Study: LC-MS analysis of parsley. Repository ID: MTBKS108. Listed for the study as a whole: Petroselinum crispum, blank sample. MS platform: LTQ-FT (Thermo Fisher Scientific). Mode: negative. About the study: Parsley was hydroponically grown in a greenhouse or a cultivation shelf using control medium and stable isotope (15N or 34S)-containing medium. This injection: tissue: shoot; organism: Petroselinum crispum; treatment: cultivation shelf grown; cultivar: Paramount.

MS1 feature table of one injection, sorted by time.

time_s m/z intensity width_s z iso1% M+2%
3061 1227.271 3.7e4 25 1 64 23
3061 1021.264 3.4e4 29 1 58 -
3061 593.208 3.3e4 17 - - -
3061 593.151 3.0e4 17 1 29 -
3061 699.250 2.7e4 17 1 48 -
3061 690.944 2.2e4 27 - - -
3061 1225.291 2.1e4 15 1 54 -
3063 695.255 4.3e4 15 1 32 -
3065 989.258 5.2e4 15 1 44 -
3065 839.392 4.6e4 44 1 43 -
3065 897.269 2.5e4 12 1 39 -
3067 971.342 9.0e4 23 1 44 15
3067 1005.253 2.7e4 14 1 50 -
3069 599.198 1.1e5 21 1 33 7
3069 777.188 9.7e4 19 1 37 10
3071 865.371 4.8e4 12 1 46 -
3071 443.156 3.7e4 16 1 20 -
3071 397.150 2.5e4 16 1 21 -
3071 773.381 2.2e4 16 1 37 -
3073 423.224 9.5e4 18 - - -
3073 413.145 5.1e4 18 1 18 -
3073 719.291 3.4e4 16 1 40 -
3073 767.371 3.1e4 45 1 42 -
3073 1073.373 2.7e4 19 1 53 24
3073 441.140 2.1e4 18 - - -
3075 689.302 5.7e4 13 1 30 -
3075 993.289 4.0e4 34 1 46 -
3075 565.323 2.8e4 17 1 25 -
3075 849.247 2.8e4 19 1 43 -
3079 539.235 7.3e4 23 1 21 -
3079 805.330 5.7e4 15 1 49 11
3079 549.125 2.5e4 63 - - -
3079 889.372 2.4e4 13 1 47 -
3079 905.367 2.2e4 15 1 44 -
3081 605.318 4.6e4 21 1 27 -
3081 929.460 2.4e4 13 1 43 -
3084 995.341 6.2e4 17 1 53 16
3084 615.266 3.2e4 13 1 31 -
3086 483.201 2.6e4 24 - - -
3086 495.234 2.1e4 26 1 30 -
3088 765.188 3.2e4 15 1 45 -
3092 1097.373 1.0e5 24 1 51 19
3092 510.219 8.2e4 24 1 25 -
3092 941.461 5.9e4 13 1 48 -
3092 675.174 2.1e4 13 2 72 -
3094 577.287 2.7e4 17 1 31 -
3094 635.255 2.6e4 17 - - -
3096 1197.426 5.1e4 13 1 56 -
3099 881.367 4.7e4 19 1 50 -
3099 1101.273 3.6e4 17 1 58 -
3099 979.311 3.4e4 15 1 69 -
3101 1071.431 6.5e4 15 1 58 19
3101 1103.384 3.9e4 23 1 88 -
3101 846.079 3.2e4 27 - - -
3101 450.507 2.7e4 21 - - -
3101 553.190 2.7e4 21 - - -
3101 480.174 2.5e4 19 - - -
3101 482.427 2.5e4 25 - - -
3101 518.093 2.3e4 25 - - -
3101 520.717 2.2e4 23 - - -
3101 569.154 2.2e4 19 - - -
3101 751.211 2.1e4 20 - - -
3103 557.245 9.8e4 19 1 26 -
3103 469.218 8.9e4 21 1 20 -
3103 291.181 7.0e4 15 - - -
3103 519.215 7.0e4 23 1 31 -
3103 962.256 6.8e4 21 - - -
3103 516.977 6.0e4 21 - - -
3103 748.650 5.8e4 19 - - -
3103 562.076 5.7e4 25 - - -
3103 747.096 5.6e4 21 - - -
3103 469.239 5.4e4 17 1 24 -
3103 560.326 5.4e4 23 - - -
3103 705.204 5.1e4 35 - - -
3103 614.197 5.1e4 11 - - -
3103 677.027 5.0e4 25 - - -
3103 690.973 4.8e4 19 - - -
3103 552.780 3.9e4 31 - - -
3103 847.075 3.9e4 21 - - -
3103 518.467 3.7e4 23 - - -
3103 518.840 3.5e4 23 - - -
3103 507.208 3.5e4 15 - - -
3103 479.854 3.3e4 21 - - -
3103 671.969 3.1e4 19 - - -
3103 941.329 3.0e4 17 1 49 -
3103 613.696 2.9e4 23 - - -
3103 674.489 2.9e4 23 - - -
3103 675.250 2.8e4 19 - - -
3103 966.131 2.7e4 21 - - -
3103 423.214 2.4e4 11 - - -
3103 562.515 2.3e4 21 - - -
3103 841.134 2.3e4 21 - - -
3103 543.172 2.3e4 23 - - -
3103 561.638 2.2e4 21 - - -
3103 751.778 2.2e4 21 - - -
3103 513.255 2.2e4 19 - - -
3105 562.955 8.0e4 21 - - -
3105 865.371 7.8e4 13 1 40 -
3105 964.836 7.3e4 21 - - -
3105 517.721 6.9e4 23 - - -
